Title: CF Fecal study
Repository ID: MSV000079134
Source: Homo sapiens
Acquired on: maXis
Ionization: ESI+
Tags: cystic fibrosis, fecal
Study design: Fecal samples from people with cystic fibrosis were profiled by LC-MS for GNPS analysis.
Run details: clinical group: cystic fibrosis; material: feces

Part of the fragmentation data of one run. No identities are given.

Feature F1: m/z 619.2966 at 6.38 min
558.0075 32 | 540.0073 100 | 496.0006 37 | 477.9877 49 | 475.9949 24 | 455.9850 39 | 415.9710 48 | 393.9722 25 | 391.9776 28 | 371.9621 27 | 354.9680 35 | 352.9481 27 | 351.9693 24 | 331.9578 49

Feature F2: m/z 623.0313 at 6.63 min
623.0345 80 | 558.0154 47 | 540.0047 100 | 477.9880 43 | 476.9953 24 | 475.9911 41 | 457.9729 21 | 455.9879 29 | 415.9762 23 | 395.9663 24 | 393.9705 36 | 351.9598 34 | 349.9654 27 | 289.9403 21

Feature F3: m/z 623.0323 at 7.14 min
623.0304 100 | 558.0084 27 | 541.0036 19 | 540.0024 72 | 477.9890 39 | 475.9923 50 | 455.9883 45 | 415.9807 27 | 413.9754 36 | 393.9656 30 | 353.9654 22 | 351.9541 28 | 331.9551 58 | 165.0970 25

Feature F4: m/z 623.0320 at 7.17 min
623.0308 100 | 540.0067 84 | 477.9928 22 | 457.9928 28 | 455.9845 45 | 413.9811 23 | 411.9784 30 | 395.9609 41 | 393.9740 25 | 332.9533 33 | 331.9547 32 | 292.9310 28 | 274.9336 24 | 165.0866 26

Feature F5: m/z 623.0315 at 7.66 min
623.0307 100 | 558.0141 65 | 540.0057 83 | 477.9894 26 | 475.9890 51 | 455.9907 23 | 415.9771 28 | 413.9753 26 | 393.9695 53 | 351.9572 33 | 331.9558 32 | 291.9458 22 | 287.9468 20 | 274.9356 19

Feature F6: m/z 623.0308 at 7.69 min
623.0289 100 | 559.0240 28 | 558.0164 54 | 540.0026 54 | 477.9888 28 | 476.9959 30 | 475.9914 33 | 415.9737 24 | 413.9753 33 | 393.9725 37 | 332.9422 27 | 331.9565 24 | 274.9343 30 | 248.9818 26

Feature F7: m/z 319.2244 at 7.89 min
319.2245 100 | 201.1194 4

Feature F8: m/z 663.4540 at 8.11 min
663.4556 100 | 645.4438 16 | 381.2004 9 | 365.1855 25 | 364.1941 9 | 363.1895 42 | 361.1718 9 | 348.1783 10 | 347.1738 55 | 346.1801 26 | 345.1770 94 | 343.1607 31 | 279.2326 11 | 263.2388 9

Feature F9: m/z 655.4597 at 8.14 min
655.4604 56 | 373.2068 7 | 357.1501 5 | 356.1950 26 | 355.2582 7 | 355.1933 100 | 354.1880 9 | 338.1891 7 | 337.1830 44 | 335.1661 12 | 323.2614 6 | 283.2625 6 | 209.0861 5

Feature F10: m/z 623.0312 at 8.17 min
623.0329 69 | 558.0129 16 | 540.0056 34 | 477.9884 26 | 475.9884 25 | 455.9894 17 | 413.9749 23 | 393.9711 16 | 339.2146 13 | 331.9562 16 | 324.2535 20 | 323.2528 100 | 269.9393 13 | 125.9925 13

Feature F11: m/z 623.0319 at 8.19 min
623.0297 86 | 558.0101 78 | 540.0045 100 | 477.9897 41 | 476.0007 42 | 455.9881 22 | 413.9735 28 | 395.9675 45 | 351.9596 28 | 331.9516 29 | 324.2582 28 | 323.2548 60 | 287.9449 22 | 269.9324 22

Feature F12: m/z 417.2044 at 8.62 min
417.2061 100 | 400.2059 12 | 399.1982 15 | 345.1679 15 | 344.1675 8 | 343.1682 46 | 327.1550 11 | 325.1592 24 | 299.1636 50 | 298.1680 14 | 297.1639 94 | 295.1510 9 | 241.1015 6 | 215.0863 10

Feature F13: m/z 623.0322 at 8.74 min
623.0297 60 | 540.0022 100 | 477.9864 35 | 475.9798 28 | 413.9787 40 | 395.9604 27 | 393.9700 26 | 353.9585 29 | 351.9651 49 | 331.9568 39 | 311.9451 19 | 290.9262 21 | 289.9452 22 | 245.9362 29

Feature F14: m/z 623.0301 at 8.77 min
623.0340 100 | 558.0272 27 | 540.0059 68 | 477.9941 37 | 476.0008 31 | 455.9844 44 | 415.9664 29 | 393.9665 64 | 351.9608 48 | 331.9512 30 | 329.9558 23 | 287.9550 26 | 274.9343 34 | 247.9318 23

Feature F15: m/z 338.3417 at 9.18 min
338.3422 7 | 336.2528 100 | 267.0566 4 | 225.1309 21 | 224.1283 68 | 195.0906 5 | 194.0846 4 | 152.1067 5 | 150.0895 5

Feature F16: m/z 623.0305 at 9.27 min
623.0308 70 | 541.0014 21 | 540.0089 100 | 477.9869 36 | 475.9974 52 | 455.9796 25 | 393.9690 24 | 353.9534 16 | 351.9539 31 | 331.9467 15 | 329.9587 26 | 310.0098 20 | 269.9404 22 | 250.9132 17

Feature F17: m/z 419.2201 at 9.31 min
419.2208 100 | 401.2086 17 | 347.1826 39 | 346.1877 24 | 345.1841 74 | 329.1748 14 | 328.1767 9 | 327.1736 26 | 301.1776 52 | 300.1838 15 | 299.1790 80 | 203.0672 7 | 201.0707 7 | 165.0136 8

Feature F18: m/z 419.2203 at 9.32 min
419.2217 100 | 403.2114 8 | 401.2083 12 | 347.1831 24 | 346.1880 15 | 345.1846 59 | 329.1700 13 | 327.1716 24 | 301.1774 50 | 300.1852 21 | 299.1789 98 | 201.0688 9 | 187.0522 8 | 163.0162 10

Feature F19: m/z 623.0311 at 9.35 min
623.0317 100 | 558.0125 29 | 540.0092 98 | 477.9915 49 | 475.9947 37 | 455.9827 37 | 395.9669 35 | 370.9600 28 | 351.9662 59 | 349.9614 38 | 331.9631 46 | 316.9437 33 | 291.9344 46 | 270.9362 41

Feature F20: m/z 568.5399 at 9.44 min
568.5407 100 | 551.5126 7 | 439.4211 11 | 423.2079 9 | 421.2094 7 | 383.3768 6 | 382.3676 10 | 339.2924 6 | 247.2368 8 | 212.0391 11 | 211.0434 32 | 171.1550 23 | 170.1548 95 | 152.0058 9

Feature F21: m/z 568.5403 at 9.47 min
568.5400 80 | 566.5536 7 | 552.5137 5 | 419.2130 7 | 382.3712 6 | 379.2792 4 | 212.0449 4 | 211.0452 21 | 184.1689 8 | 171.1584 8 | 170.1545 100 | 152.0048 13 | 151.0103 5 | 113.0965 4

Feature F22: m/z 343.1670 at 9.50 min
343.1706 100 | 341.2696 8 | 325.1595 12 | 299.1626 9 | 298.1692 11 | 297.1638 22 | 279.2283 7 | 227.0541 7 | 215.0844 6 | 163.0175 7 | 159.0217 6 | 147.0078 9 | 134.9858 6 | 95.0850 6

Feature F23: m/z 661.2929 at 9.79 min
661.2892 12 | 659.2874 100 | 178.1217 4

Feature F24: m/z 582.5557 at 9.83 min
582.5538 100 | 567.5475 8 | 566.5484 23 | 421.2572 6 | 397.3654 7 | 382.3670 6 | 298.3108 8 | 283.2676 8 | 280.3005 12 | 268.2968 7 | 201.1936 7 | 185.1716 22 | 184.1687 82 | 109.0983 7

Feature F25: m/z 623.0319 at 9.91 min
623.0255 95 | 558.0146 100 | 540.0078 90 | 478.9859 58 | 477.9884 77 | 475.9908 38 | 455.9808 37 | 415.9742 43 | 413.9781 86 | 331.9542 58 | 309.9583 80 | 292.9239 45 | 245.9311 60 | 242.2855 37

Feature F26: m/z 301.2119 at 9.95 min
301.2110 54 | 277.2652 6 | 276.2608 21 | 275.2603 4 | 259.2532 17 | 258.2507 100 | 257.2486 24 | 240.2381 8 | 239.2357 6 | 104.0782 4

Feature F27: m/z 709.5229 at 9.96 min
709.5209 100 | 707.5690 18 | 706.5944 13 | 705.5957 6 | 568.5568 7 | 567.5457 20 | 566.5470 46 | 564.5305 12 | 548.5400 8 | 538.5175 10 | 313.2749 17 | 280.2993 8 | 185.0793 11 | 184.0738 72

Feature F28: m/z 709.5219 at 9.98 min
709.5226 100 | 707.5670 25 | 706.5887 12 | 705.5839 10 | 568.5534 9 | 567.5588 21 | 566.5499 28 | 564.5291 8 | 548.5419 13 | 365.3020 12 | 340.3197 16 | 313.2783 7 | 185.0795 9 | 184.0731 59

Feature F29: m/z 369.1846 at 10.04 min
369.1847 100 | 367.2815 13 | 353.1723 10 | 351.1725 9 | 323.1788 10 | 321.1658 14 | 295.1125 7 | 269.1344 7 | 257.1191 7 | 205.0675 7 | 201.0523 9 | 185.0410 7 | 171.0242 8 | 160.9990 11

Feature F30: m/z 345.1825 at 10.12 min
345.1859 100 | 329.1738 9 | 328.1769 8 | 327.1736 30 | 305.2453 17 | 301.1790 17 | 300.1826 11 | 299.1783 47 | 217.0800 7 | 215.0851 7 | 203.0643 7 | 187.0516 10 | 163.0188 16 | 132.9863 9

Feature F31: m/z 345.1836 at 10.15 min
345.1845 100 | 327.1743 17 | 306.2745 12 | 305.2464 18 | 301.1755 15 | 300.1834 9 | 299.1805 47 | 285.2981 7 | 284.2953 10 | 271.1472 7 | 259.1338 7 | 201.0699 11 | 187.0544 7 | 163.0162 12

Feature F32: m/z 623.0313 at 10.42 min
623.0369 82 | 540.0067 100 | 477.9905 32 | 475.9986 34 | 455.9910 38 | 413.9757 24 | 398.9513 36 | 373.9635 26 | 309.9553 23

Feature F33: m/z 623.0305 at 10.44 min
623.0328 89 | 558.0139 48 | 540.0095 66 | 477.9893 100 | 475.9868 61 | 455.9882 34 | 393.9726 30 | 373.9636 36 | 351.9576 63 | 310.9919 34 | 247.9347 53 | 245.9387 32

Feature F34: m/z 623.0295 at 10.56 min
623.0280 100 | 619.5264 25 | 558.0315 30 | 540.0066 55 | 478.9878 25 | 477.9885 52 | 475.9904 28 | 457.9919 29 | 455.9896 31 | 452.2999 30 | 411.9758 20 | 393.9719 26 | 333.9510 28 | 280.1492 25

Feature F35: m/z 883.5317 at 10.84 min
883.5358 100 | 880.5833 6 | 879.5797 15 | 750.4255 6 | 652.3810 4 | 638.3061 5 | 620.2813 4 | 528.3046 10 | 527.3022 19 | 472.2419 7 | 469.3645 6 | 417.1790 5 | 416.1774 6 | 219.1812 5

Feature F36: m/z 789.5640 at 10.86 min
789.5637 100 | 787.5974 1 | 768.5695 2 | 525.5056 1 | 434.3035 1 | 433.2903 1 | 416.2841 4 | 415.2818 9 | 398.2784 4 | 397.2712 10 | 359.2874 1 | 358.2837 3 | 357.2770 1 | 184.0713 3

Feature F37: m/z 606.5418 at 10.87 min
606.5429 100 | 604.5397 6 | 604.4106 6 | 266.1375 4

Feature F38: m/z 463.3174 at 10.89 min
463.3152 100 | 400.2365 4 | 341.2719 4 | 165.0906 5 | 145.0996 5

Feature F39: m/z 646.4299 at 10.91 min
646.4291 100 | 586.4104 16 | 535.3058 8 | 534.3058 12 | 474.2829 16 | 362.1527 7 | 313.2710 12 | 281.1591 8 | 280.1557 16 | 264.2651 16 | 234.1483 14 | 216.1449 7 | 216.1006 8 | 207.1422 14

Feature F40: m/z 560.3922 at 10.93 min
560.3915 100 | 558.3696 9 | 448.2678 15 | 370.2267 6 | 369.2260 18 | 336.1393 14 | 257.0994 9 | 238.1397 11 | 236.1286 9 | 208.1327 15 | 199.0960 7 | 197.0803 7 | 179.0704 13 | 151.0750 11

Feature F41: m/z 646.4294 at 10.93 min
646.4281 100 | 630.6137 17 | 587.4190 13 | 586.4062 13 | 534.3069 12 | 474.2842 14 | 362.1598 12 | 283.1191 9 | 280.1512 20 | 264.2679 22 | 262.1415 11 | 234.1506 19 | 223.0967 9 | 207.1361 16

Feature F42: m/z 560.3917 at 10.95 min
560.3924 100 | 558.3712 13 | 449.2670 5 | 448.2666 3 | 446.2458 6 | 388.2400 5 | 237.1306 6 | 236.1301 3 | 208.1332 4 | 199.1449 3 | 199.0933 5 | 197.0785 4 | 153.0900 3

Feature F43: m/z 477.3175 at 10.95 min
477.3160 100 | 256.2643 12 | 153.0553 5

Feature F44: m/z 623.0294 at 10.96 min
623.0365 100 | 558.0170 47 | 540.0019 71 | 477.9873 50 | 476.0080 19 | 466.3311 20 | 455.9958 25 | 415.9724 18 | 413.9756 22 | 393.9714 35 | 248.9128 26 | 234.1493 38 | 168.0033 24 | 149.1330 24

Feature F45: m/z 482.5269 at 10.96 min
482.5269 20 | 480.5129 100 | 480.3271 7 | 256.2638 20 | 228.2410 6 | 102.0923 6

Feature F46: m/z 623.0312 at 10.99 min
623.0316 84 | 558.0139 68 | 540.0015 65 | 477.9881 100 | 475.9914 30 | 409.2648 27 | 393.9669 82 | 329.9547 35 | 311.9401 37 | 291.9425 29 | 287.9460 31 | 269.9416 42 | 227.9838 53 | 217.1210 26

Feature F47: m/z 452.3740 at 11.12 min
414.2701 23 | 413.2663 100 | 228.1226 7 | 210.1122 12 | 192.1043 4 | 164.1042 7 | 155.1072 3 | 137.0948 3 | 136.1108 5

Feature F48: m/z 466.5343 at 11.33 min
466.5340 100 | 134.0983 5

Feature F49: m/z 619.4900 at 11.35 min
619.4882 100 | 617.4763 76 | 604.5931 64 | 558.0229 24 | 540.0027 90 | 477.9888 33 | 455.9877 50 | 413.9805 25 | 393.9648 47 | 331.9490 26 | 289.9515 22 | 278.1394 36 | 267.9428 24 | 264.2699 49

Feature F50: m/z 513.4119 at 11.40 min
513.4115 100 | 511.5656 12 | 510.5586 16 | 255.2922 3 | 254.2843 3 | 125.0841 3

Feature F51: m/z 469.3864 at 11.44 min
469.3862 100 | 467.5363 8 | 467.3518 2 | 467.3082 1 | 466.5325 13 | 245.2338 1

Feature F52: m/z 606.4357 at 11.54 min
606.4349 100 | 604.4092 7 | 546.4096 7 | 434.2912 24 | 325.3017 7 | 323.1669 13 | 322.1649 56 | 304.1546 19 | 280.1632 7 | 277.1637 8 | 276.1613 26 | 258.1487 9 | 235.1289 7 | 192.1396 7

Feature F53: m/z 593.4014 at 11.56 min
593.3987 100 | 591.3824 34 | 367.2749 9 | 349.2639 7 | 295.2678 7 | 263.2464 5 | 195.0639 13 | 193.0513 5 | 175.0423 7 | 167.0721 10 | 139.0772 5 | 123.0822 5

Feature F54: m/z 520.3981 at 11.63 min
520.3994 100 | 517.5441 11 | 296.1502 22 | 282.2764 11 | 278.1367 21 | 270.3137 24 | 250.1433 40 | 232.1280 12 | 191.1057 39 | 190.1234 18 | 163.1099 11 | 149.0956 18 | 121.0987 21 | 101.0701 13

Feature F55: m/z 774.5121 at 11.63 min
774.5120 100 | 772.5015 10 | 715.4896 9 | 714.4921 22 | 639.4909 8 | 603.3687 9 | 600.3577 8 | 334.1669 23 | 316.1530 10 | 306.1696 9 | 288.1576 13 | 270.1500 9 | 261.1650 8 | 251.0341 8

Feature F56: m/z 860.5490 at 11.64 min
860.5403 35 | 749.4261 40 | 731.4147 32 | 694.3661 25 | 693.3606 75 | 637.3040 29 | 528.3026 42 | 527.3005 86 | 472.2388 26 | 471.2365 100 | 416.1766 29 | 415.1748 90 | 163.1106 68 | 149.0606 40

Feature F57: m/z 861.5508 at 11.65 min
749.4262 36 | 731.4155 30 | 694.3652 32 | 693.3622 60 | 675.3538 24 | 637.2982 38 | 528.3026 31 | 527.3002 100 | 472.2409 25 | 471.2366 73 | 416.1767 33 | 415.1740 90 | 163.1112 36 | 149.0589 26

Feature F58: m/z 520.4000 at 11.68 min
520.3995 100 | 408.2785 5 | 296.1505 9 | 278.1393 11 | 251.1473 8 | 250.1440 37 | 232.1346 6 | 209.1183 11 | 208.1344 5 | 191.1063 15 | 190.1223 9 | 173.0951 4 | 163.1097 7 | 149.0970 8

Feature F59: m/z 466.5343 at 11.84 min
466.5345 100 | 466.2968 12

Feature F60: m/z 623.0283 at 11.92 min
621.4498 20 | 620.5024 19 | 619.5284 29 | 605.6074 68 | 604.6021 100 | 558.0165 29 | 540.0057 52 | 477.9988 23 | 455.9933 30 | 265.2715 26 | 264.2673 72 | 236.2375 71

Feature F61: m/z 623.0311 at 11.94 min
623.0370 68 | 619.5032 57 | 605.6012 75 | 604.6063 79 | 540.0104 100 | 477.9890 50 | 475.9865 43 | 413.9734 46 | 340.3570 49 | 331.9563 43 | 269.9454 37 | 264.2675 91 | 237.2399 38 | 236.2371 86

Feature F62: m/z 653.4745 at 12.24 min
653.4759 100 | 651.6371 6 | 373.2328 11 | 359.2412 9 | 358.2425 73 | 356.2740 6 | 355.2648 8 | 326.2668 16 | 318.2130 14 | 317.2096 24 | 266.2801 6 | 178.0548 7 | 149.1308 8 | 122.0243 8

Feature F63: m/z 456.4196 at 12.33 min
456.4192 100 | 454.4974 17

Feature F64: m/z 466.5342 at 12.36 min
466.5336 100 | 242.2864 4

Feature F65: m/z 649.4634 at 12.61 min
649.4645 100 | 647.4430 59 | 615.5026 8 | 538.3344 11 | 537.3345 22 | 535.3265 10 | 425.2124 8 | 407.2021 8 | 264.2679 9 | 261.2222 8 | 243.2104 7 | 213.0749 16 | 185.0850 9 | 167.0719 7

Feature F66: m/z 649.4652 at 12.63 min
649.4633 100 | 647.4472 18 | 590.4385 10 | 589.4416 8 | 538.3455 7 | 537.3337 19 | 535.3273 8 | 477.3192 13 | 365.1967 7 | 353.2707 7 | 261.2199 8 | 213.0767 40 | 195.0653 9 | 167.0704 10

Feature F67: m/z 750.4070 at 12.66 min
748.5336 38 | 747.4982 33 | 713.3904 7 | 712.3826 21 | 711.4797 7 | 711.3831 45 | 710.3826 58 | 709.4844 8 | 709.3786 100 | 695.3459 7 | 688.5161 16 | 666.5256 7 | 269.1012 9 | 251.0932 20

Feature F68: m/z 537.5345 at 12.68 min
537.5352 32 | 299.3032 15 | 284.2907 4 | 283.2832 22 | 282.2789 100 | 281.2983 19 | 254.2436 5 | 250.2462 3 | 111.1147 3

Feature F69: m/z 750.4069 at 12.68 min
748.5226 17 | 747.4982 15 | 746.5383 5 | 712.3797 21 | 711.3805 45 | 710.4882 5 | 710.3835 56 | 709.3799 100 | 695.3447 5 | 693.3554 5 | 682.4822 5 | 554.4067 6 | 251.0929 6 | 233.0805 6

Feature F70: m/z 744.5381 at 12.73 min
744.5375 100 | 742.5184 10 | 685.5272 13 | 684.5180 22 | 632.4128 14 | 572.3877 11 | 460.2710 9 | 308.1506 19 | 291.1404 6 | 290.1401 11 | 269.0998 9 | 262.1425 9 | 251.0920 7 | 244.1322 11

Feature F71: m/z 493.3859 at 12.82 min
493.3866 100 | 381.2614 6 | 242.2805 2

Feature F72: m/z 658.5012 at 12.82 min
658.5003 100 | 656.4877 61 | 655.4912 12 | 637.5073 12 | 547.3798 13 | 546.3784 15 | 544.3567 10 | 467.3372 9 | 432.3113 6 | 309.2598 8 | 308.2592 18 | 251.2348 8 | 226.0768 7 | 145.0592 7

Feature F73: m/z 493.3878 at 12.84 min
493.3863 100 | 381.2663 4 | 269.1393 5 | 242.2882 4

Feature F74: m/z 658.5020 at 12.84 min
658.5006 100 | 656.4896 50 | 655.4984 19 | 638.5208 11 | 637.5136 10 | 546.3762 13 | 544.3601 17 | 434.2491 19 | 432.2331 10 | 413.3020 10 | 308.2619 41 | 251.2372 13 | 225.0744 13 | 145.0630 10

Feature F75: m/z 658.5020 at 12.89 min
658.5010 100 | 656.4921 10 | 655.4913 4 | 547.3799 11 | 546.3760 25 | 435.2611 7 | 434.2486 14 | 416.2407 7 | 373.2779 4 | 356.2681 4 | 355.2636 8 | 318.2108 5 | 308.2603 5 | 225.0760 6

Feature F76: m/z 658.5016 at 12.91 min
658.5021 100 | 656.4888 6 | 655.4825 5 | 549.3378 5 | 547.3785 9 | 546.3762 38 | 434.2539 12 | 373.2725 5 | 355.2650 13 | 317.2083 8 | 245.1552 4 | 227.0948 5 | 225.0761 6 | 197.0762 4

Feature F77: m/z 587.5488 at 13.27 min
587.5484 100

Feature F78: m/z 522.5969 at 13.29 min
522.5963 100 | 522.3126 5

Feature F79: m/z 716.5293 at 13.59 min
716.5382 25 | 670.4778 8 | 593.5278 6 | 592.5247 5 | 574.5173 10 | 362.3029 7 | 348.2865 7 | 313.2760 11 | 308.2854 7 | 307.2817 41 | 306.2790 100 | 282.2776 16

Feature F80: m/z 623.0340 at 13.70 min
623.0307 100 | 558.0084 61 | 540.0078 57 | 494.0002 30 | 475.9940 40 | 455.9854 53 | 415.9756 47 | 413.9773 46 | 393.9736 23 | 331.9549 27 | 290.9256 45 | 269.9447 32 | 254.9400 22 | 245.9333 42

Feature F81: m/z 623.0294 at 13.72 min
623.0350 100 | 541.0037 29 | 540.0062 74 | 477.9910 63 | 475.9913 20 | 457.9846 25 | 455.9863 49 | 415.9817 28 | 413.9790 32 | 411.9865 38 | 393.9730 35 | 291.9387 19 | 274.9302 38 | 245.9348 18

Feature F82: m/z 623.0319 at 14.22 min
623.0336 62 | 558.0116 24 | 540.0074 100 | 477.9915 14 | 475.9909 40 | 415.9702 24 | 413.9752 21 | 395.9680 22 | 393.9708 30 | 373.9567 14 | 351.9583 24 | 331.9539 20 | 309.9529 12 | 243.9480 13

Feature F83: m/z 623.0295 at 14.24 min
623.0277 99 | 558.0112 64 | 540.0092 100 | 478.9878 23 | 477.9920 31 | 457.9842 23 | 455.9858 47 | 415.9695 39 | 413.9760 20 | 393.9709 42 | 331.9532 34 | 311.9488 19 | 291.9411 26 | 287.9408 21

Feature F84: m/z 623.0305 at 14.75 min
623.0259 100 | 558.0170 22 | 541.0100 19 | 540.0076 62 | 477.9877 23 | 475.9947 32 | 413.9770 17 | 393.9702 25 | 351.9605 16 | 331.9554 20 | 290.9266 15 | 269.9345 21 | 245.9353 28 | 227.9564 16

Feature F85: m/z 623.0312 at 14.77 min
623.0303 100 | 558.0176 21 | 540.0081 76 | 477.9904 23 | 475.9942 34 | 455.9820 21 | 415.9764 18 | 413.9792 36 | 393.9720 40 | 373.9740 16 | 353.9619 20 | 331.9573 25 | 291.9355 22 | 269.9403 22
